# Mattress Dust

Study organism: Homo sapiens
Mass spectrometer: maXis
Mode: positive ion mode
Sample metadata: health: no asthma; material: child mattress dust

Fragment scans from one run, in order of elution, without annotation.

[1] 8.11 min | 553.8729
strong (>30%): 473.3446
medium (5-30%): 474.3482 475.3509
weak (<5%): 133.0865 144.0760 177.1115 317.1928 551.3569 552.3549

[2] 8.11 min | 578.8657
strong (>30%): 576.2829 578.8644
medium (5-30%): 575.2799 577.2815

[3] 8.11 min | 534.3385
strong (>30%): 534.3380
medium (5-30%): 133.0863 531.2576 532.2618
weak (<5%): 531.3361 531.8259

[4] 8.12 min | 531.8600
strong (>30%): 133.0867 144.0783 177.1128

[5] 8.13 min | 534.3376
strong (>30%): 534.3366
medium (5-30%): 531.2565 532.2593
weak (<5%): 133.0894 531.8380

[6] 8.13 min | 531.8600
strong (>30%): 133.0861 144.0748 166.0887 177.1125 283.1766 411.3054

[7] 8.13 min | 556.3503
strong (>30%): 473.3442 474.3462 556.3492
medium (5-30%): 475.3498

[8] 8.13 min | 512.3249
strong (>30%): 512.3235
medium (5-30%): 429.3153 430.3203
weak (<5%): 133.0873 177.1086 431.3252 509.3096

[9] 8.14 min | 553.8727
strong (>30%): 473.3446 474.3474
medium (5-30%): 475.3503 551.3527
weak (<5%): 177.1144

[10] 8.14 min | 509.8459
strong (>30%): 429.3174
medium (5-30%): 133.0860 430.3213 507.3283 508.3386

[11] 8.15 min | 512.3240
strong (>30%): 512.3230
medium (5-30%): 429.3202 430.3212
weak (<5%): 133.0855 144.0745 509.8163

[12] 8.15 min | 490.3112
strong (>30%): 490.3109
medium (5-30%): 133.0859
weak (<5%): 177.1135 310.3089 341.3568 419.1745 487.8094

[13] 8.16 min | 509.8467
strong (>30%): 429.3181 430.3205 507.3289
medium (5-30%): 133.0850 166.0878 177.1108 508.3313

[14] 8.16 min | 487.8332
strong (>30%): 133.0843 166.0852 177.1132 310.3100 401.1673 419.1775 485.3369

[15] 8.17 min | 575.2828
strong (>30%): 575.2820
medium (5-30%): 133.0855 177.1124 455.3350 573.3975

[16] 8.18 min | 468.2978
strong (>30%): 468.2978
weak (<5%): 133.0860

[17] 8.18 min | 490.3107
strong (>30%): 490.3098
weak (<5%): 133.0865 177.1108 487.3063 487.8076

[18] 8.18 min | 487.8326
strong (>30%): 144.0712 310.3077 354.3321 365.1467 419.1782

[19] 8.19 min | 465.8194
strong (>30%): 133.0862 463.3058 464.3055
medium (5-30%): 177.1105

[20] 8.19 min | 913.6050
strong (>30%): 913.6032
weak (<5%): 133.0844 909.6443

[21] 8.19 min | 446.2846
strong (>30%): 446.2853 446.7846

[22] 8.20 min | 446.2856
strong (>30%): 446.2845
medium (5-30%): 133.0857 443.2759

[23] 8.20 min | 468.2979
strong (>30%): 468.2979

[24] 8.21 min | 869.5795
strong (>30%): 869.5783
weak (<5%): 133.0881

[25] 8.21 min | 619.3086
strong (>30%): 619.3085
medium (5-30%): 499.3582
weak (<5%): 142.9392 247.2081 500.3594

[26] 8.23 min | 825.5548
strong (>30%): 825.5529
weak (<5%): 821.6022

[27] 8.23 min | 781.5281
strong (>30%): 781.5280
weak (<5%): 505.3111

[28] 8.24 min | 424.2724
strong (>30%): 424.2722
medium (5-30%): 324.3296

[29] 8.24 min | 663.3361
strong (>30%): 663.3351
medium (5-30%): 543.3839
weak (<5%): 133.0873 177.1142 490.3124 544.3890 562.3961 661.4510

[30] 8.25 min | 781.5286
strong (>30%): 781.5271
weak (<5%): 141.1626

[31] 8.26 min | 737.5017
strong (>30%): 737.5015
weak (<5%): 133.0847

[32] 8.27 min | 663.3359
strong (>30%): 663.3346
medium (5-30%): 133.0844
weak (<5%): 543.3821 661.4518

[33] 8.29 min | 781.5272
strong (>30%): 781.5284
weak (<5%): 133.0860

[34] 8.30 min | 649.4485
strong (>30%): 649.4503
weak (<5%): 649.3671

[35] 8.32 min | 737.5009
strong (>30%): 737.4992

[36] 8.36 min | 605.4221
strong (>30%): 605.4218

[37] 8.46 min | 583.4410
strong (>30%): 133.0857

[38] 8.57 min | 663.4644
strong (>30%): 663.4638
weak (<5%): 283.2624 341.2656

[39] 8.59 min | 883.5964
strong (>30%): 883.5953
weak (<5%): 133.0852

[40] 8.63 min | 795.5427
strong (>30%): 795.5426
weak (<5%): 133.0893 283.2616
